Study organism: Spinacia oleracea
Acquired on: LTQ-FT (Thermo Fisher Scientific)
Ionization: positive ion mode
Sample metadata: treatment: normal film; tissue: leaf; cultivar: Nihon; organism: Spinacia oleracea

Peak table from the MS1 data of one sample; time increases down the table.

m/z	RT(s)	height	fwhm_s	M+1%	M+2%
394.889	1056	1.0e4	10	-	-
502.585	1056	9.6e3	8	-	-
425.264	1056	8.6e3	12	-	-
614.285	1057	2.2e4	21	-	-
708.983	1057	1.7e4	7	67	-
921.409	1057	1.5e4	37	-	-
1382.082	1057	1.5e4	23	-	-
1105.679	1057	1.5e4	28	-	-
605.283	1057	1.3e4	8	-	-
394.900	1057	1.2e4	25	-	-
502.600	1057	1.2e4	25	-	-
460.715	1057	1.1e4	26	-	-
460.710	1059	1.6e4	15	-	-
905.358	1059	1.1e4	9	-	-
368.569	1059	1.1e4	19	-	-
1305.788	1059	9.5e3	7	-	-
540.948	1061	1.9e4	12	-	-
789.806	1061	1.8e4	10	-	-
394.912	1061	1.5e4	9	-	-
460.730	1061	1.2e4	16	-	-
368.585	1061	9.3e3	14	-	-
791.393	1063	2.2e4	7	142	-
614.304	1063	2.1e4	12	-	-
691.089	1063	2.0e4	16	-	-
552.873	1063	1.7e4	29	-	-
593.199	1063	1.4e4	7	-	-
502.604	1063	1.4e4	12	-	-
394.907	1063	1.3e4	9	-	-
425.287	1063	1.2e4	12	-	-
460.722	1063	1.1e4	17	-	-
1105.715	1063	1.1e4	9	-	-
539.590	1063	9.4e3	58	-	-
633.500	1064	1.2e4	10	-	-
309.998	1064	1.0e4	73	-	-
266.233	1064	8.5e3	21	-	-
425.296	1064	7.9e3	16	-	-
389.108	1066	1.6e4	7	-	-
614.286	1066	1.5e4	14	-	-
406.135	1066	1.0e4	9	-	-
394.904	1066	8.7e3	11	-	-
503.215	1068	1.9e4	7	-	-
502.595	1068	9.0e3	11	-	-
425.274	1070	8.6e3	8	-	-
1118.726	1072	2.9e4	208	-	-
386.202	1072	7.8e3	11	-	-
455.177	1072	7.7e3	9	-	-
1095.478	1075	1.9e4	8	-	-
1095.078	1075	1.8e4	7	-	-
1095.278	1075	1.4e4	9	-	-
691.049	1075	1.3e4	11	-	-
541.282	1075	1.2e4	51	-	-
308.001	1077	8.1e3	24	-	-
691.094	1079	1.1e4	13	-	-
552.888	1079	9.0e3	15	-	-
614.310	1079	8.5e3	9	-	-
791.044	1081	2.0e4	7	-	-
691.106	1081	1.1e4	13	-	-
550.178	1081	1.1e4	7	-	-
1382.156	1081	8.2e3	11	-	-
266.233	1081	8.2e3	9	24	-
502.603	1083	9.3e3	20	-	-
551.353	1085	1.2e4	112	-	-
1135.324	1085	1.2e4	7	-	-
642.222	1085	1.1e4	7	-	-
552.850	1087	1.1e4	9	-	-
1124.685	1088	1.1e4	55	-	-
909.368	1090	9.6e3	9	-	-
318.119	1090	9.0e3	9	-	-
460.724	1092	1.1e4	22	-	-
394.909	1092	1.1e4	26	-	-
695.750	1092	8.2e3	7	-	-
381.036	1092	7.9e3	32	-	-
288.134	1094	2.8e4	7	-	-
645.251	1094	2.6e4	7	-	-
552.843	1094	1.0e4	15	-	-
460.711	1094	9.1e3	20	-	-
945.354	1096	1.9e4	9	163	-
921.403	1096	1.0e4	17	-	-
425.273	1096	9.3e3	21	-	-
789.816	1098	1.3e4	15	-	-
1054.387	1098	1.2e4	9	-	-
394.915	1098	7.9e3	13	-	-
674.142	1100	1.4e4	11	-	-
1382.121	1100	8.4e3	9	-	-
812.419	1101	1.1e4	40	-	-
540.948	1103	2.3e4	55	-	-
236.184	1103	1.6e4	13	-	-
457.112	1105	2.2e4	7	-	-
350.117	1105	2.1e4	65	-	-
963.363	1107	2.4e4	7	171	-
552.844	1107	7.7e3	11	-	-
440.149	1109	1.6e4	7	-	-
818.271	1111	1.2e4	8	-	-
591.171	1111	7.8e3	13	-	-
789.820	1114	2.6e4	8	-	-
332.151	1114	2.3e4	6	-	-
552.872	1114	2.2e4	8	-	-
502.620	1114	2.2e4	9	-	-
165.742	1114	2.0e4	6	-	-
170.582	1114	2.0e4	4	-	-
460.724	1114	1.5e4	11	-	-
368.581	1114	1.3e4	8	-	-
345.544	1114	1.2e4	13	-	-
539.583	1114	1.1e4	13	-	-
359.726	1114	1.1e4	11	-	-
269.804	1114	1.1e4	6	-	-
215.844	1114	9.8e3	13	-	-
405.207	1114	9.3e3	340	-	-
818.914	1114	8.7e3	6	-	-
308.001	1114	8.7e3	16	-	-
266.233	1114	8.4e3	24	-	-
1054.053	1114	8.3e3	11	103	-
327.691	1114	7.9e3	13	-	-
236.184	1115	2.1e4	13	-	-
341.158	1115	1.2e4	8	-	-
612.209	1115	1.1e4	20	-	-
551.854	1115	8.8e3	59	-	-
269.796	1115	7.8e3	9	-	-
341.494	1117	1.3e4	9	-	-
610.212	1117	8.6e3	37	-	-
573.314	1118	2.0e4	9	-	-
308.001	1118	1.2e4	35	-	-
801.247	1118	8.8e3	18	-	-
298.109	1120	1.1e4	8	-	-
408.174	1120	1.1e4	8	-	-
614.276	1122	2.8e4	25	-	-
350.117	1122	2.4e4	55	-	-
368.571	1122	1.2e4	25	-	-
249.206	1122	8.8e3	33	-	-
786.789	1123	2.8e4	9	67	-
921.405	1123	2.3e4	15	-	-
786.542	1123	2.2e4	9	61	-
1105.677	1123	2.1e4	15	-	-
552.847	1123	2.0e4	17	-	-
541.281	1123	1.6e4	66	-	-
425.271	1123	1.6e4	14	-	-
460.709	1123	1.5e4	19	-	-
394.894	1123	1.5e4	10	-	-
425.281	1123	1.5e4	5	-	-
1048.626	1123	1.5e4	9	111	-
625.277	1123	7.8e3	19	-	-
1048.774	1125	2.9e4	9	110	-
368.584	1125	2.6e4	12	-	-
349.581	1125	2.4e4	7	103	-
539.600	1125	2.2e4	12	-	-
359.731	1125	2.1e4	10	-	-
359.736	1125	2.1e4	9	-	-
269.799	1125	2.1e4	9	-	-
269.804	1125	2.1e4	7	-	-
345.551	1125	1.8e4	11	-	-
215.843	1125	1.7e4	10	-	-
539.607	1125	1.6e4	23	-	-
609.266	1125	1.5e4	407	40	-
359.740	1125	1.5e4	15	-	-
179.868	1125	1.4e4	10	-	-
349.572	1125	1.4e4	9	-	-
134.902	1125	1.4e4	10	-	-
1097.699	1125	1.3e4	10	-	-
394.921	1125	1.1e4	16	-	-
179.867	1125	1.1e4	16	-	-
179.869	1125	1.1e4	10	-	-
154.173	1125	1.0e4	21	-	-
327.692	1125	9.2e3	10	-	-
921.432	1127	2.6e4	10	-	-
394.908	1127	2.4e4	7	-	-
460.727	1127	2.4e4	25	-	-
502.605	1127	2.4e4	12	-	-
425.287	1127	2.2e4	23	-	-
269.801	1127	2.0e4	10	-	-
539.591	1127	1.9e4	10	-	-
524.875	1127	1.7e4	7	-	-
425.276	1127	1.6e4	20	-	-
394.900	1127	1.6e4	14	-	-
215.841	1127	1.6e4	10	-	-
154.174	1127	1.1e4	15	-	-
789.780	1128	2.8e4	19	-	-
394.903	1128	2.0e4	15	-	-
502.592	1128	1.8e4	20	-	-
460.715	1128	1.7e4	23	-	-
502.599	1128	1.6e4	10	-	-
368.576	1128	1.4e4	17	-	-
345.539	1128	8.8e3	10	-	-
552.856	1130	2.4e4	23	-	-
825.860	1130	2.0e4	7	-	-
1087.391	1130	1.5e4	7	-	-
634.944	1130	1.3e4	5	-	-
552.834	1134	1.7e4	14	-	-
502.579	1134	1.4e4	15	-	-
460.700	1134	1.4e4	9	-	-
1140.660	1134	1.2e4	14	31	-
425.261	1134	1.1e4	19	-	-
368.563	1134	1.0e4	28	-	-
408.174	1135	1.2e4	8	-	-
406.165	1135	9.2e3	35	-	-
394.882	1135	9.0e3	10	-	-
236.184	1137	2.1e4	21	-	-
626.214	1139	1.1e4	7	-	-
487.193	1139	8.3e3	7	-	-
471.187	1140	1.4e4	9	-	-
483.198	1140	1.1e4	7	-	-
